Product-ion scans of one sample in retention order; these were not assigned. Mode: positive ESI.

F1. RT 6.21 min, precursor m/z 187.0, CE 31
111.1/7 127.2/12
140.1/7 141.1/11
142.1/11 143.1/25
144.1/8 154.2/16
155.1/100 158.2/8
159.1/14 168.2/18
169.1/69 170.1/24

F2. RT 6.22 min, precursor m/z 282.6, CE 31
223.1/26 236.3/14
237.0/43 238.2/13
239.0/30 247.2/15
249.9/73 251.0/89
252.9/25 254.0/25
255.0/29 264.1/25
265.0/100 266.0/20

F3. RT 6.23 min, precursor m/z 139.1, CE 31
107.0/67 121.0/100
125.0/13 139.0/13

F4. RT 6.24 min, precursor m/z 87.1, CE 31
55.1/100 57.1/8
69.2/58

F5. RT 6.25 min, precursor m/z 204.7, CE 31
149.1/5 158.0/7
159.0/6 160.1/9
161.0/100 169.2/6
170.0/13 172.0/16
173.0/19 174.9/6
177.1/11 179.0/28
186.0/38 187.1/61

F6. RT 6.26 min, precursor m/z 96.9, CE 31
55.3/3 68.1/4
69.2/31 70.1/16
79.2/100 80.0/4
81.1/5 97.1/32

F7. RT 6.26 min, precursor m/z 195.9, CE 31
164.0/100

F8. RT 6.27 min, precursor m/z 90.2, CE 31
58.2/6 59.1/5
61.2/39 62.0/74
72.0/100 73.2/4
75.9/2 90.1/5

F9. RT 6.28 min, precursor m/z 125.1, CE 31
93.1/11 107.1/100
125.0/9

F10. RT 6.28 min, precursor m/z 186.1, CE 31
110.1/99 111.2/12
126.2/22 139.1/19
140.1/16 141.1/13
142.0/11 143.0/13
154.0/64 155.0/10
157.1/17 167.0/100
168.2/57 169.1/68

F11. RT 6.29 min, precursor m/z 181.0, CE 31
132.1/3 133.1/55
134.1/91 135.1/24
148.1/3 149.0/100
152.1/5 153.2/2
161.1/3 162.1/6
163.1/8

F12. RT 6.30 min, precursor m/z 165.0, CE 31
118.0/16 119.0/2
132.0/74 133.0/100
134.0/41 135.0/3
150.0/5 151.0/2

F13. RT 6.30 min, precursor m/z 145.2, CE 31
85.1/32 86.2/2
98.3/4 99.1/23
101.1/4 127.0/100

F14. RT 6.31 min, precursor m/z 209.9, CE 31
139.1/18 163.1/11
164.0/9 166.1/5
167.1/22 177.0/22
178.0/100 179.1/11
180.0/12 181.1/11
182.0/14 191.0/17
192.1/18 195.0/6

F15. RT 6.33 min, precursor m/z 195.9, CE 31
164.1/100

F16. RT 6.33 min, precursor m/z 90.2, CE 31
57.3/4 58.2/3
60.3/3 61.5/25
62.1/48 72.1/100
73.2/4 81.2/3
90.1/5

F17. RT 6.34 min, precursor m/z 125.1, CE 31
93.0/13 97.2/4
107.1/100 125.0/11

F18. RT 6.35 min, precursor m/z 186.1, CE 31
110.1/45 126.2/8
139.1/10 140.2/8
141.1/5 143.0/10
153.9/100 154.9/5
157.1/16 158.0/7
167.0/52 168.1/20
169.0/20 170.1/10

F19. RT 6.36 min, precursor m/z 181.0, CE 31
105.0/4 133.1/42
134.1/67 135.1/20
148.9/100 152.1/5
161.0/2 162.1/6
163.1/9

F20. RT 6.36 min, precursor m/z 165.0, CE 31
118.0/11 132.0/49
133.0/100 134.0/29
149.9/3 151.0/2

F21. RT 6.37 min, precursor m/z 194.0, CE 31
135.1/4 146.9/19
148.2/6 149.1/43
150.0/5 151.2/3
152.1/3 161.1/14
162.0/100 165.0/15
166.1/7 175.1/18
176.2/7 180.0/8

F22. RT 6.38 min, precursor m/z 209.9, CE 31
139.1/4 163.0/4
164.0/5 167.1/4
177.9/100 180.0/3
182.0/3 191.0/3
192.1/3

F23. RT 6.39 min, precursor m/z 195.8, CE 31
164.0/100

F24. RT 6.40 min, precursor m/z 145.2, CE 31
85.1/21 98.2/3
99.1/25 100.9/3
102.0/2 127.0/100

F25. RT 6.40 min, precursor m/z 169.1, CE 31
107.2/9 109.1/5
123.1/17 125.0/3
132.0/3 133.1/3
136.0/7 137.0/82
140.1/6 141.1/37
150.3/26 151.1/100
152.1/6 155.0/3

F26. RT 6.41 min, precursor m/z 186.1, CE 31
110.1/78 125.1/8
126.2/14 139.1/18
140.1/14 141.1/14
143.0/23 154.0/46
155.0/8 157.1/24
167.0/100 168.1/33
169.1/43 170.0/36

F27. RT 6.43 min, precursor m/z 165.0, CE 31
118.1/6 132.0/29
133.0/100 134.0/15

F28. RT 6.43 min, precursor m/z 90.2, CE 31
60.3/3 61.4/27
62.2/38 72.1/100
73.2/17

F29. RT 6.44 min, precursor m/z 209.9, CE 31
139.1/4 163.0/5
164.0/6 167.0/4
177.9/100 180.1/3
182.0/3 191.0/3
192.1/3

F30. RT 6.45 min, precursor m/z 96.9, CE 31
55.1/26 68.1/2
69.2/59 79.1/100
97.1/14

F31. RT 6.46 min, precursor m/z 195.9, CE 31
164.0/100

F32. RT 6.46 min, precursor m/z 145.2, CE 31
85.2/14 98.2/3
99.1/27 101.0/4
102.0/6 127.0/100

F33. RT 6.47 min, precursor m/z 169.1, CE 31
107.2/7 109.1/4
123.2/15 125.1/3
126.2/2 136.1/5
137.0/72 140.1/4
141.1/34 149.0/3
150.2/18 151.1/100
152.2/5 154.8/3

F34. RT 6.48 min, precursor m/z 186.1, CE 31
110.1/68 123.2/11
139.1/19 140.2/12
141.1/13 143.0/22
149.1/9 154.0/26
157.1/24 158.1/9
167.1/100 168.2/39
169.1/75 170.0/65

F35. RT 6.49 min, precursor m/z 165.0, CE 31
118.0/5 132.0/26
133.0/100 134.0/14
150.9/2

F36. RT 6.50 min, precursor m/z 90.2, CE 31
59.2/3 60.6/3
61.5/25 62.2/61
72.0/100 73.2/3

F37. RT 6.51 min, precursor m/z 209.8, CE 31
139.1/3 163.0/5
164.0/6 167.1/4
177.9/100 180.0/2
191.1/3 192.1/2

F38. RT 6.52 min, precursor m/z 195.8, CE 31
164.1/100

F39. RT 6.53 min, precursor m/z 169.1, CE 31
107.2/7 109.2/4
123.2/16 124.1/2
126.1/2 133.1/2
136.9/56 140.2/4
141.1/33 149.0/4
150.3/20 151.1/100
152.1/5

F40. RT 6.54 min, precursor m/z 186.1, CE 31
104.1/15 110.1/74
120.1/11 123.1/15
139.2/20 140.1/13
141.1/12 143.0/26
154.0/19 157.1/25
167.1/91 168.2/40
169.0/81 170.1/100

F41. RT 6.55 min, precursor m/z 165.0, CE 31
118.0/7 132.0/29
133.0/100 134.0/18
150.0/2

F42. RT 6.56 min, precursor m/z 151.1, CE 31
89.2/3 93.2/8
95.2/3 104.2/3
107.1/97 109.2/17
121.1/6 122.1/16
123.1/50 124.1/3
131.3/8 132.1/44
133.0/100 134.1/4

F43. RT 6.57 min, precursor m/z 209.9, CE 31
139.1/3 163.0/5
164.0/6 167.1/3
177.9/100 191.0/2
192.1/2

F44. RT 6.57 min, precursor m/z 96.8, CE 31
55.2/25 68.3/4
69.2/16 78.2/2
79.1/100 80.1/4

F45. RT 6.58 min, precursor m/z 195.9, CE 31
163.9/100

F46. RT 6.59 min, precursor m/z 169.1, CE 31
107.2/9 109.0/5
123.2/17 124.1/2
125.1/2 133.1/2
137.0/47 140.2/5
141.2/36 149.1/3
150.3/21 151.1/100
152.2/6

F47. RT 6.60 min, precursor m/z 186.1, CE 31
95.0/13 110.1/63
120.1/15 139.1/20
141.0/14 143.0/25
151.1/11 153.1/11
154.0/11 157.1/20
167.1/98 168.2/43
169.1/75 170.1/100

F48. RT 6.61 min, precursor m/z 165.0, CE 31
118.0/7 132.0/33
133.0/100 134.0/17
147.0/2 150.1/2

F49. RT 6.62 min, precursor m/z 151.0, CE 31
89.1/2 93.2/8
107.2/93 109.1/17
121.0/4 122.1/12
123.1/40 131.3/6
132.0/41 133.0/100
134.1/3

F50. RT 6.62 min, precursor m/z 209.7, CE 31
139.0/5 163.0/10
164.0/6 167.1/3
177.9/100 182.1/3
191.1/3 192.1/3

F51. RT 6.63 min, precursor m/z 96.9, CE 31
55.2/12 69.2/17
79.1/100 97.2/5

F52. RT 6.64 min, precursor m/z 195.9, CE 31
163.9/100

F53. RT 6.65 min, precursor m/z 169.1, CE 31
95.2/2 107.2/7
109.1/5 123.1/17
125.1/2 137.0/30
140.3/4 141.1/32
149.0/3 150.2/15
151.1/100 152.1/5
154.8/2

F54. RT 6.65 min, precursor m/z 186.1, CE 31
95.0/11 104.2/12
110.1/54 120.1/14
123.2/16 139.1/18
143.0/25 151.2/11
157.2/19 158.1/10
167.1/78 168.2/39
169.1/92 170.1/100

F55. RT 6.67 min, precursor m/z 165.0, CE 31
118.0/10 132.0/41
133.0/100 134.0/24
147.0/4 149.9/3
150.9/2

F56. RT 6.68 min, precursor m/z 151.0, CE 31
89.2/3 93.2/8
107.1/89 109.1/18
121.0/3 122.1/11
123.1/36 131.9/54
133.0/100 134.1/3

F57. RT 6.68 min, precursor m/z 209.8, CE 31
139.1/3 163.0/4
164.1/6 167.1/3
177.9/100

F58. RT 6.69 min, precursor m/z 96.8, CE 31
55.3/7 68.1/2
69.1/19 79.0/100
97.1/5

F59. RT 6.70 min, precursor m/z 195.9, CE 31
163.9/100

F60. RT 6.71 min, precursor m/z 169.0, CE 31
107.1/8 109.2/4
123.1/17 125.0/2
133.2/2 136.9/26
140.3/6 141.2/40
149.0/4 150.3/19
151.1/100 152.2/5

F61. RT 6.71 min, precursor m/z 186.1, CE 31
95.1/14 104.1/14
110.1/44 120.1/13
123.3/17 139.1/16
140.1/11 143.0/22
151.2/11 157.1/18
167.1/78 168.2/40
169.1/75 170.0/100

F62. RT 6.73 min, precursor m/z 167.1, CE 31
107.1/6 120.1/75
121.1/25 123.2/8
124.1/4 125.1/5
134.0/10 135.0/100
136.0/5 138.1/9
139.1/12 148.1/10
149.0/43 150.2/4

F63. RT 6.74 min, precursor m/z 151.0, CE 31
93.1/7 104.1/3
107.1/72 109.1/18
121.2/4 122.1/8
123.2/29 131.9/69
133.0/100 134.2/2

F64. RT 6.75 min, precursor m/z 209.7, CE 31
139.1/5 163.1/13
164.1/6 167.2/6
177.9/100 182.0/3
191.0/3 192.1/3

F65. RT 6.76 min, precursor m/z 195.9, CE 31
164.0/100 178.0/3

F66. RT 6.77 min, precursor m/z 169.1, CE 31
95.2/2 107.1/7
109.1/4 123.1/14
137.1/12 140.2/4
141.2/34 149.0/3
150.3/20 151.1/100
152.2/4

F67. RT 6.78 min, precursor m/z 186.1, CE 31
77.1/9 95.1/13
104.1/12 110.1/34
120.1/12 123.2/11
139.1/15 140.1/7
143.1/16 157.1/12
167.1/54 168.3/32
169.1/56 170.0/100

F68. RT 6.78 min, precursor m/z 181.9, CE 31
123.0/2 133.2/54
134.1/100 135.1/46
136.1/5 149.0/53
150.0/6 153.1/3
154.1/5 161.0/2
162.1/3 163.1/11
164.1/9

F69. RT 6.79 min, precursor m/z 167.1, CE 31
107.2/9 120.1/100
121.1/49 123.1/13
124.1/5 125.1/8
132.0/5 134.3/9
135.1/95 138.2/11
139.2/24 148.2/8
149.0/68 150.1/9

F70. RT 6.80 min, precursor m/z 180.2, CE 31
132.3/7 133.2/79
134.1/100 135.2/31
137.2/3 148.0/10
149.0/3 150.1/3
151.0/23 152.1/27
153.1/3 161.3/12
162.1/31 163.1/61

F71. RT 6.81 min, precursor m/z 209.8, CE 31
139.1/4 163.1/6
164.0/6 167.1/3
177.9/100 192.1/3

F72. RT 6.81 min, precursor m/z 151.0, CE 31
93.2/7 104.2/4
107.1/83 109.1/16
121.0/3 122.1/8
123.2/34 132.0/100
133.0/95 134.2/2

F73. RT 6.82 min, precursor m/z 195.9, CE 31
163.9/100 177.0/3
178.0/4

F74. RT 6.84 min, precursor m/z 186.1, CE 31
77.1/6 95.1/10
104.1/11 110.1/32
120.1/11 123.2/13
139.1/11 142.9/21
151.1/8 157.2/11
167.1/60 168.2/30
169.1/61 170.1/100

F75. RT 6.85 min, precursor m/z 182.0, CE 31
105.1/3 121.1/2
133.1/49 134.2/100
135.1/44 136.1/7
139.1/3 149.0/18
150.0/5 153.1/3
154.1/5 162.0/3
163.1/9 164.0/25

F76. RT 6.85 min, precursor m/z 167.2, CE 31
105.2/7 107.2/8
109.2/4 120.1/100
121.1/53 123.1/12
124.2/6 125.1/10
135.0/46 138.2/13
139.1/21 148.2/12
149.1/73 150.1/16

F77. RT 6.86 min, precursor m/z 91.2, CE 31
63.2/5 73.1/100
91.1/6

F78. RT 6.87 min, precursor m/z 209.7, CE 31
139.0/10 163.0/15
164.1/8 167.1/8
177.9/100 179.9/3
182.1/2 191.1/5
192.0/6

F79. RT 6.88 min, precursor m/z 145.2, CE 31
85.1/16 99.0/30
102.0/7 127.0/100
128.1/2

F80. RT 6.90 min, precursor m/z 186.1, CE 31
77.1/8 95.1/11
104.1/10 110.1/23
120.0/13 123.2/11
139.1/9 143.0/16
151.2/6 157.1/10
167.1/44 168.3/21
169.1/40 170.0/100

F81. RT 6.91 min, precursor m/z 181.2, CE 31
133.1/57 134.1/100
135.1/34 136.2/4
149.0/30 152.0/5
153.1/4 154.2/2
161.0/2 162.1/7
163.0/15 164.1/5

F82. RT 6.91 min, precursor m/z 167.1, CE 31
105.0/5 107.2/7
120.1/100 121.2/44
122.3/4 123.2/12
124.1/4 125.2/7
135.0/18 138.2/13
139.1/20 148.2/13
149.1/61 150.1/10

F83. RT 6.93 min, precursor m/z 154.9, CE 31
81.1/5 93.1/19
95.1/14 99.2/4
109.2/31 110.2/10
111.1/5 113.2/8
122.3/6 123.1/29
126.1/8 127.2/12
136.0/58 137.0/100

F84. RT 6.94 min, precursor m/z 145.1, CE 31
85.1/20 98.3/4
99.1/27 102.0/9
103.2/3 126.2/4
127.0/100

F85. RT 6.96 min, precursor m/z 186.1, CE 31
77.1/7 95.1/10
104.1/12 110.1/30
120.0/16 123.1/14
139.2/10 143.0/19
151.1/9 157.2/11
167.0/52 168.2/26
169.0/53 170.0/100

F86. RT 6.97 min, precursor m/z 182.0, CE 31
105.1/2 133.1/45
134.1/100 135.1/39
136.1/7 149.0/6
154.1/5 162.1/2
163.3/15 164.0/41
165.1/3

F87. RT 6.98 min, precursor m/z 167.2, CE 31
105.1/9 107.1/11
120.1/98 121.2/86
123.1/21 124.2/8
125.1/15 135.1/18
138.1/12 139.2/39
140.2/10 148.3/17
149.1/100 150.1/39

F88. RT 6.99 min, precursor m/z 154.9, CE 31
81.2/5 93.2/25
95.1/15 108.2/8
109.2/36 110.1/12
111.1/5 113.2/6
122.0/6 123.1/14
126.1/9 127.1/11
136.0/83 137.0/100

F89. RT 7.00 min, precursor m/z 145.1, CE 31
85.1/22 98.2/4
99.1/28 102.0/13
103.1/3 117.1/2
126.3/5 127.1/100

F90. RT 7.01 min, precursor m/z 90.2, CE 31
61.4/31 62.2/64
72.1/100 73.1/8

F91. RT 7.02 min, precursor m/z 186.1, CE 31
77.1/7 95.1/10
104.0/10 110.1/20
120.1/13 123.2/9
139.1/9 142.9/19
151.2/5 157.1/9
167.1/42 168.2/20
169.0/40 170.0/100

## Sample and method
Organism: Rattus norvegicus
Mass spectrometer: Thermo Q Exactive Orbitrap
Study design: Study of cerebral metabolite pools in rat brain after acute cocaine injection and after withdrawal following repeated cocaine, compared with controls.
Material: brain tissue
Method: positive mode, reversed phase C18-PFP
This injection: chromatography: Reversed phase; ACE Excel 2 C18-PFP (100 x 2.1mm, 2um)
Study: Cocaine administration and withdrawal
